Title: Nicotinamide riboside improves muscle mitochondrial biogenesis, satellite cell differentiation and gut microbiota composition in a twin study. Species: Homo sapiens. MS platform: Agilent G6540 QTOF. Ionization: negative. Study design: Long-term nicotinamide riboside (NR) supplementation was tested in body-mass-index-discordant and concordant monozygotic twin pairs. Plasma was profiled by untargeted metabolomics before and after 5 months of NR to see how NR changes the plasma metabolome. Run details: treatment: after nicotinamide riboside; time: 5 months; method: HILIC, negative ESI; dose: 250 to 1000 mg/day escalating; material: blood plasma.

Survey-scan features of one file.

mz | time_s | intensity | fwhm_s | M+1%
430.998 | 68 | 1.2e3 | 11 | -
568.361 | 69 | 3.6e3 | 4 | 33
566.346 | 70 | 4.8e3 | 4 | 32
634.333 | 70 | 1.5e3 | 3 | -
564.330 | 72 | 4.5e3 | 4 | 41
422.999 | 72 | 1.3e3 | 24 | -
632.316 | 72 | 1.2e3 | 4 | -
540.331 | 73 | 1.3e4 | 4 | 29
608.319 | 73 | 2.5e3 | 4 | -
612.331 | 74 | 1.8e3 | 4 | -
588.330 | 76 | 5.7e3 | 4 | 37
590.343 | 76 | 1.9e3 | 4 | -
568.361 | 76 | 1.5e4 | 4 | 31
636.348 | 76 | 1.9e3 | 4 | -
1091.718 | 77 | 1.3e3 | 3 | 56
564.996 | 77 | 1.3e3 | 15 | -
566.345 | 77 | 2.3e4 | 3 | 28
1089.706 | 77 | 2.2e3 | 3 | 46
556.316 | 77 | 1.3e3 | 3 | -
634.333 | 78 | 2.4e3 | 4 | -
1087.691 | 78 | 1.9e3 | 4 | 62
423.003 | 78 | 1.3e3 | 5 | -
512.269 | 79 | 1.6e3 | 3 | -
554.345 | 79 | 1.5e3 | 3 | -
1083.661 | 79 | 1.8e3 | 2 | -
1085.674 | 79 | 1.6e3 | 2 | -
632.318 | 79 | 1.5e3 | 3 | -
564.330 | 80 | 2.3e4 | 4 | 25
1059.660 | 80 | 4.7e3 | 3 | 46
308.996 | 81 | 1.6e3 | 6 | -
540.330 | 82 | 4.8e4 | 4 | 28
1035.660 | 82 | 6.3e3 | 4 | 61
480.309 | 82 | 1.8e3 | 5 | 27
1530.992 | 82 | 1.7e3 | 3 | 64
390.995 | 82 | 1.3e3 | 4 | -
440.996 | 82 | 1.4e3 | 75 | -
608.317 | 83 | 2.9e3 | 7 | 37
530.301 | 83 | 1.7e3 | 6 | 37
314.991 | 83 | 1.3e3 | 28 | -
538.314 | 84 | 2.8e3 | 4 | 28
308.999 | 84 | 1.7e3 | 14 | -
354.990 | 84 | 1.2e3 | 15 | -
518.997 | 85 | 1.3e3 | 3 | -
451.001 | 85 | 1.2e3 | 4 | -
584.356 | 85 | 2.6e3 | 4 | 36
294.985 | 85 | 1.5e3 | 25 | -
396.994 | 87 | 1.2e3 | 42 | -
376.990 | 87 | 1.4e3 | 61 | -
512.299 | 88 | 1.5e3 | 4 | -
356.995 | 89 | 1.3e3 | 7 | -
498.290 | 90 | 1.4e3 | 3 | -
418.996 | 90 | 1.2e3 | 34 | -
400.995 | 90 | 1.2e3 | 38 | -
576.250 | 90 | 1.5e3 | 3 | -
574.252 | 90 | 1.2e3 | 2 | -
322.995 | 93 | 1.3e3 | 11 | -
332.998 | 93 | 1.3e3 | 53 | -
89.025 | 94 | 1.4e3 | 4 | -
243.062 | 95 | 3.1e3 | 3 | -
333.094 | 95 | 1.7e3 | 3 | -
289.067 | 95 | 1.6e3 | 3 | -
268.987 | 95 | 1.4e3 | 79 | -
357.056 | 95 | 4.3e3 | 2 | -
334.996 | 95 | 1.3e3 | 4 | -
324.993 | 95 | 1.2e3 | 34 | -
279.039 | 95 | 1.2e3 | 2 | -
356.996 | 98 | 1.3e3 | 11 | -
408.993 | 106 | 1.4e3 | 35 | -
350.991 | 106 | 1.3e3 | 22 | -
423.003 | 106 | 1.4e3 | 6 | -
524.278 | 109 | 3.3e3 | 4 | 36
500.278 | 111 | 4.5e3 | 4 | 28
344.983 | 111 | 1.7e3 | 8 | -
228.038 | 111 | 1.4e3 | 13 | -
390.998 | 112 | 1.5e3 | 39 | -
185.032 | 113 | 1.4e3 | 12 | -
480.310 | 113 | 1.3e3 | 4 | -
478.293 | 115 | 2.1e3 | 4 | 41
368.992 | 118 | 1.2e3 | 4 | -
263.103 | 118 | 4.6e3 | 4 | -
476.278 | 118 | 4.2e3 | 4 | 23
432.994 | 121 | 1.2e3 | 34 | -
452.278 | 121 | 2.1e3 | 3 | 38
556.993 | 123 | 1.2e3 | 14 | -
555.000 | 123 | 1.3e3 | 40 | -
553.248 | 125 | 2.6e3 | 4 | 37
182.032 | 128 | 1.6e3 | 4 | -
276.995 | 129 | 1.3e3 | 4 | -
418.992 | 131 | 1.2e3 | 21 | -
308.998 | 132 | 1.4e3 | 58 | -
162.983 | 135 | 1.6e3 | 17 | -
244.990 | 140 | 1.3e3 | 11 | -
199.038 | 150 | 2.7e3 | 4 | -
276.993 | 150 | 1.3e3 | 28 | -
615.004 | 150 | 1.3e3 | 6 | -
209.067 | 151 | 6.7e3 | 4 | 10
268.989 | 151 | 1.4e3 | 15 | -
454.998 | 151 | 1.3e3 | 27 | -
376.990 | 153 | 1.2e3 | 26 | -
326.991 | 156 | 1.4e3 | 24 | -
244.987 | 156 | 1.3e3 | 34 | -
344.987 | 157 | 1.2e3 | 15 | -
228.038 | 161 | 1.6e3 | 12 | -
426.993 | 161 | 1.2e3 | 7 | -
432.992 | 166 | 1.5e3 | 4 | -
326.990 | 168 | 1.6e3 | 28 | -
490.995 | 169 | 1.2e3 | 21 | -
322.994 | 172 | 1.2e3 | 7 | -
218.989 | 175 | 1.3e3 | 23 | -
376.989 | 176 | 1.3e3 | 26 | -
462.998 | 178 | 1.3e3 | 12 | -
374.991 | 181 | 1.5e3 | 31 | -
432.995 | 182 | 1.3e3 | 24 | -
294.985 | 187 | 1.2e3 | 20 | -
647.001 | 187 | 1.2e3 | 4 | -
196.947 | 189 | 1.4e3 | 3 | -
800.650 | 191 | 2.4e3 | 5 | 24
968.572 | 191 | 2.1e3 | 4 | 47
884.610 | 191 | 2.0e3 | 5 | 51
380.844 | 191 | 3.3e3 | 6 | -
548.767 | 191 | 2.5e3 | 6 | -
464.806 | 191 | 1.9e3 | 6 | -
1138.491 | 191 | 1.4e3 | 4 | 31
632.727 | 192 | 2.3e3 | 6 | -
716.688 | 192 | 1.9e3 | 6 | -
1052.534 | 192 | 1.3e3 | 5 | 68
296.882 | 192 | 4.2e3 | 6 | 11
128.960 | 193 | 2.6e4 | 5 | 3
212.922 | 193 | 1.8e3 | 5 | -
118.931 | 195 | 2.2e3 | 3 | -
108.902 | 196 | 5.9e3 | 14 | -
1004.080 | 197 | 1.6e3 | 3 | -
1006.076 | 197 | 1.4e3 | 4 | -
1002.082 | 197 | 1.4e3 | 3 | -
955.973 | 202 | 1.7e3 | 12 | -
258.764 | 202 | 1.3e3 | 9 | -
384.993 | 202 | 1.3e3 | 7 | -
450.996 | 202 | 1.3e3 | 5 | -
110.899 | 203 | 4.4e3 | 13 | -
464.999 | 203 | 1.4e3 | 14 | -
334.694 | 203 | 1.4e3 | 10 | -
433.001 | 203 | 1.4e3 | 4 | -
308.998 | 203 | 1.3e3 | 10 | -
283.082 | 203 | 2.6e3 | 5 | -
134.865 | 203 | 1.6e3 | 16 | -
1006.073 | 203 | 1.4e3 | 6 | -
132.868 | 203 | 1.4e3 | 17 | -
548.999 | 203 | 1.3e3 | 13 | -
332.696 | 204 | 1.6e3 | 9 | -
376.990 | 204 | 1.3e3 | 40 | -
388.996 | 205 | 1.3e3 | 7 | -
94.925 | 205 | 2.4e3 | 8 | -
512.996 | 205 | 1.3e3 | 11 | -
472.998 | 205 | 1.3e3 | 15 | -
1002.083 | 205 | 1.2e3 | 7 | -
92.928 | 206 | 1.9e3 | 12 | -
490.994 | 206 | 1.2e3 | 35 | -
486.993 | 207 | 1.2e3 | 15 | -
440.996 | 208 | 1.4e3 | 21 | -
462.177 | 211 | 1.5e3 | 6 | -
426.987 | 212 | 1.4e3 | 12 | -
268.987 | 213 | 1.4e3 | 18 | -
408.993 | 213 | 1.4e3 | 32 | -
390.995 | 213 | 1.5e3 | 31 | -
400.994 | 213 | 1.2e3 | 31 | -
300.992 | 214 | 1.3e3 | 10 | -
480.999 | 216 | 1.4e3 | 20 | -
294.986 | 217 | 1.2e3 | 14 | -
186.104 | 217 | 1.3e3 | 10 | -
264.993 | 219 | 1.7e3 | 73 | -
268.989 | 219 | 1.4e3 | 4 | -
374.991 | 220 | 1.3e3 | 62 | -
326.991 | 222 | 1.7e3 | 43 | -
243.063 | 223 | 3.3e3 | 5 | -
506.995 | 225 | 1.3e3 | 9 | -
458.993 | 225 | 1.5e3 | 5 | -
480.997 | 226 | 1.2e3 | 29 | -
406.992 | 228 | 1.2e3 | 34 | -
356.995 | 228 | 1.3e3 | 17 | -
439.000 | 228 | 1.3e3 | 11 | -
268.987 | 229 | 1.3e3 | 18 | -
442.992 | 231 | 1.2e3 | 15 | -
378.999 | 233 | 1.3e3 | 5 | -
218.989 | 233 | 1.2e3 | 44 | -
294.986 | 235 | 1.7e3 | 6 | -
318.984 | 238 | 1.3e3 | 7 | -
350.993 | 240 | 1.4e3 | 67 | -
162.983 | 241 | 1.5e3 | 61 | -
514.998 | 241 | 1.3e3 | 54 | -
294.983 | 245 | 1.4e3 | 21 | -
456.995 | 245 | 1.3e3 | 31 | -
244.987 | 247 | 1.8e3 | 52 | -
384.995 | 250 | 1.2e3 | 15 | -
967.005 | 250 | 1.5e3 | 73 | -
314.991 | 250 | 1.3e3 | 23 | -
308.998 | 251 | 1.5e3 | 61 | -
408.994 | 252 | 1.3e3 | 10 | -
549.001 | 252 | 1.2e3 | 21 | -
203.083 | 253 | 1.6e3 | 6 | -
440.997 | 253 | 1.4e3 | 23 | -
230.987 | 253 | 1.3e3 | 11 | -
490.996 | 253 | 1.3e3 | 37 | -
376.989 | 253 | 1.2e3 | 35 | -
485.003 | 253 | 1.2e3 | 6 | -
580.996 | 255 | 1.2e3 | 41 | -
194.989 | 256 | 1.9e3 | 50 | -
91.004 | 257 | 7.6e3 | 74 | -
276.992 | 257 | 1.6e3 | 32 | -
318.983 | 257 | 1.3e3 | 3 | -
390.999 | 258 | 1.2e3 | 21 | -
344.986 | 258 | 1.3e3 | 32 | -
358.996 | 261 | 1.5e3 | 74 | -
128.035 | 267 | 2.7e3 | 4 | -
386.994 | 267 | 1.2e3 | 14 | -
294.986 | 268 | 1.4e3 | 21 | -
144.992 | 269 | 1.7e3 | 54 | -
68.996 | 270 | 4.2e3 | 67 | -
326.990 | 271 | 1.4e3 | 7 | -
520.911 | 275 | 4.4e3 | 14 | 13
112.986 | 275 | 4.8e4 | 7 | 2
316.949 | 276 | 8.8e3 | 7 | -
384.936 | 276 | 5.9e3 | 9 | 9
180.974 | 277 | 7.0e3 | 7 | 5
452.924 | 277 | 5.7e3 | 12 | 12
248.961 | 277 | 1.1e4 | 7 | 6
1268.777 | 278 | 1.5e3 | 9 | -
1200.785 | 280 | 1.5e3 | 10 | -
1132.798 | 280 | 1.4e3 | 11 | -
588.898 | 281 | 4.5e3 | 14 | -
792.861 | 281 | 2.6e3 | 12 | -
996.824 | 281 | 1.9e3 | 11 | -
1064.811 | 281 | 1.7e3 | 6 | -
1030.817 | 281 | 1.2e3 | 5 | -
656.886 | 282 | 3.1e3 | 15 | 18
724.873 | 282 | 2.5e3 | 13 | 23
928.835 | 282 | 1.7e3 | 11 | -
860.848 | 283 | 2.2e3 | 12 | 25
358.995 | 293 | 1.3e3 | 21 | -
376.988 | 294 | 1.3e3 | 17 | -
357.030 | 296 | 2.9e3 | 2 | -
167.021 | 296 | 8.9e3 | 4 | 10
335.050 | 296 | 4.6e3 | 2 | -
400.994 | 296 | 1.5e3 | 3 | -
326.990 | 300 | 1.5e3 | 19 | -
376.992 | 301 | 1.2e3 | 10 | -
356.999 | 302 | 1.4e3 | 6 | -
426.988 | 302 | 1.2e3 | 12 | -
268.987 | 302 | 1.3e3 | 31 | -
244.990 | 310 | 1.6e3 | 6 | -
408.993 | 312 | 1.7e3 | 17 | -
276.993 | 312 | 1.6e3 | 31 | -
162.983 | 313 | 2.3e3 | 20 | -
194.989 | 315 | 2.2e3 | 23 | -
316.041 | 315 | 1.4e3 | 2 | -
144.992 | 316 | 2.8e3 | 20 | -
391.000 | 316 | 1.6e3 | 25 | -
308.998 | 316 | 1.5e3 | 25 | -
105.019 | 316 | 1.8e3 | 13 | -
376.989 | 317 | 1.4e3 | 30 | -
325.056 | 317 | 1.4e3 | 17 | -
68.996 | 318 | 4.2e3 | 29 | -
275.058 | 318 | 1.5e3 | 17 | -
294.985 | 318 | 1.5e3 | 29 | -
179.056 | 319 | 2.5e4 | 15 | 9
225.062 | 319 | 1.3e4 | 16 | -
112.986 | 320 | 4.7e4 | 20 | -
473.001 | 320 | 1.3e3 | 16 | -
396.995 | 320 | 1.3e3 | 18 | -
293.049 | 321 | 2.6e4 | 18 | 13
264.073 | 321 | 1.8e3 | 17 | -
84.009 | 321 | 1.6e3 | 13 | -
230.988 | 321 | 1.4e3 | 21 | -
366.109 | 321 | 1.3e3 | 10 | -
216.037 | 321 | 1.2e3 | 16 | -
358.996 | 322 | 1.4e3 | 24 | -
226.996 | 322 | 1.4e3 | 16 | -
59.014 | 322 | 1.3e3 | 13 | -
217.030 | 323 | 5.3e3 | 18 | -
161.046 | 323 | 3.5e3 | 11 | -
143.035 | 324 | 1.7e3 | 12 | -
344.983 | 324 | 1.4e3 | 21 | -
341.000 | 324 | 1.3e3 | 21 | -
113.025 | 324 | 1.4e3 | 15 | -
215.033 | 326 | 1.5e4 | 18 | -
119.035 | 326 | 3.7e3 | 15 | -
244.987 | 326 | 2.2e3 | 29 | -
180.974 | 326 | 1.4e3 | 13 | -
1033.990 | 326 | 1.2e3 | 23 | 48
367.106 | 326 | 5.1e3 | 14 | 16
89.024 | 326 | 4.4e3 | 13 | -
226.065 | 326 | 1.7e3 | 7 | -
113.989 | 326 | 1.3e3 | 13 | -
356.995 | 327 | 1.3e3 | 26 | -
124.007 | 330 | 9.1e3 | 4 | -
271.004 | 330 | 3.3e3 | 3 | -
249.021 | 330 | 2.3e3 | 2 | -
564.996 | 330 | 1.5e3 | 6 | -
565.001 | 331 | 1.2e3 | 6 | -
259.983 | 332 | 1.5e3 | 4 | -
248.961 | 338 | 2.9e3 | 8 | -
180.974 | 338 | 2.1e3 | 4 | -
452.923 | 338 | 1.4e3 | 2 | -
316.949 | 338 | 1.4e3 | 4 | -
248.962 | 348 | 1.6e3 | 10 | -
118.051 | 356 | 2.3e3 | 3 | -
170.991 | 363 | 1.9e3 | 8 | -
145.062 | 376 | 2.6e4 | 3 | 6
213.049 | 376 | 2.3e3 | 3 | -
313.113 | 376 | 3.9e3 | 3 | -
244.988 | 376 | 1.6e3 | 18 | -
381.102 | 376 | 1.4e3 | 3 | -
326.991 | 378 | 1.2e3 | 54 | -
231.932 | 378 | 3.3e3 | 21 | 26
712.995 | 384 | 2.3e3 | 12 | -
1059.004 | 384 | 1.7e3 | 7 | 51
1036.015 | 384 | 1.5e3 | 7 | -
1035.015 | 384 | 1.3e3 | 8 | -
187.942 | 384 | 1.2e3 | 20 | -
343.996 | 384 | 2.6e4 | 8 | 16
691.012 | 384 | 5.1e3 | 9 | 32
690.005 | 384 | 3.0e3 | 9 | -
689.005 | 384 | 2.1e3 | 8 | -
1037.020 | 385 | 3.7e3 | 6 | 34
342.000 | 385 | 1.7e3 | 9 | -
138.985 | 388 | 3.6e3 | 12 | -
174.088 | 390 | 1.4e3 | 2 | -
254.984 | 390 | 1.3e3 | 4 | -
374.991 | 392 | 1.3e3 | 65 | -
366.986 | 396 | 1.5e3 | 5 | -
264.993 | 396 | 1.5e3 | 94 | -
215.067 | 403 | 1.3e3 | 4 | -
308.999 | 404 | 1.2e3 | 6 | -
294.986 | 406 | 1.2e3 | 22 | -
244.986 | 414 | 1.4e3 | 20 | -
154.062 | 417 | 5.5e3 | 4 | -
244.988 | 418 | 1.3e3 | 32 | -
168.078 | 422 | 1.5e3 | 3 | -
173.104 | 426 | 2.6e3 | 3 | -
308.997 | 444 | 1.3e3 | 10 | -
422.998 | 451 | 1.2e3 | 9 | -
347.003 | 459 | 1.8e3 | 4 | -
196.924 | 475 | 2.5e3 | 3 | -
194.928 | 475 | 2.4e4 | 2 | -
96.960 | 475 | 8.1e3 | 4 | -
216.909 | 475 | 2.8e3 | 4 | -
304.914 | 486 | 2.7e3 | 6 | -
174.956 | 486 | 2.7e3 | 9 | -
434.873 | 487 | 2.0e3 | 6 | -
944.942 | 643 | 1.8e3 | 5 | 27
994.939 | 646 | 2.1e3 | 7 | 28
400.990 | 655 | 1.3e3 | 13 | -
582.998 | 657 | 1.3e3 | 45 | -
544.981 | 660 | 1.3e3 | 4 | -
486.998 | 660 | 1.7e3 | 16 | -
398.995 | 660 | 1.3e3 | 9 | -
380.988 | 660 | 1.3e3 | 7 | -
318.987 | 661 | 1.7e3 | 8 | -
280.987 | 662 | 1.7e3 | 12 | -
396.994 | 662 | 1.3e3 | 26 | -
538.991 | 662 | 1.4e3 | 17 | -
244.987 | 664 | 3.6e3 | 45 | -
594.976 | 664 | 1.8e3 | 32 | -
444.979 | 664 | 2.4e3 | 28 | -
294.984 | 665 | 2.7e3 | 40 | -
470.999 | 665 | 1.3e3 | 16 | -
494.978 | 665 | 2.2e3 | 32 | -
454.998 | 665 | 1.5e3 | 26 | -
356.993 | 665 | 1.3e3 | 12 | -
344.982 | 666 | 2.9e3 | 34 | -
394.981 | 666 | 2.7e3 | 36 | -
400.993 | 666 | 1.4e3 | 35 | -
613.003 | 666 | 1.4e3 | 19 | -
548.998 | 667 | 1.6e3 | 27 | -
296.997 | 667 | 1.3e3 | 21 | -
194.989 | 667 | 3.2e3 | 32 | -
530.995 | 667 | 1.3e3 | 17 | -
406.995 | 668 | 1.4e3 | 21 | -
388.993 | 668 | 1.4e3 | 4 | -
350.992 | 668 | 1.6e3 | 24 | -
544.981 | 668 | 1.6e3 | 21 | -
480.992 | 668 | 1.3e3 | 15 | -
436.995 | 668 | 1.3e3 | 48 | -
604.997 | 668 | 1.3e3 | 27 | -
522.997 | 669 | 1.3e3 | 13 | -
180.990 | 670 | 1.5e3 | 21 | -
432.996 | 670 | 1.5e3 | 54 | -
430.989 | 670 | 1.2e3 | 8 | -
230.988 | 672 | 2.0e3 | 32 | -
316.989 | 672 | 1.4e3 | 17 | -
518.998 | 672 | 1.2e3 | 29 | -
390.998 | 672 | 1.6e3 | 50 | -
536.996 | 672 | 1.3e3 | 17 | -
330.985 | 672 | 1.2e3 | 15 | -
424.990 | 673 | 1.5e3 | 11 | -
637.000 | 673 | 1.2e3 | 54 | -
368.988 | 673 | 1.6e3 | 27 | -
711.010 | 673 | 1.3e3 | 4 | -
747.001 | 673 | 1.2e3 | 24 | -
314.991 | 674 | 1.6e3 | 30 | -
388.996 | 674 | 1.3e3 | 29 | -
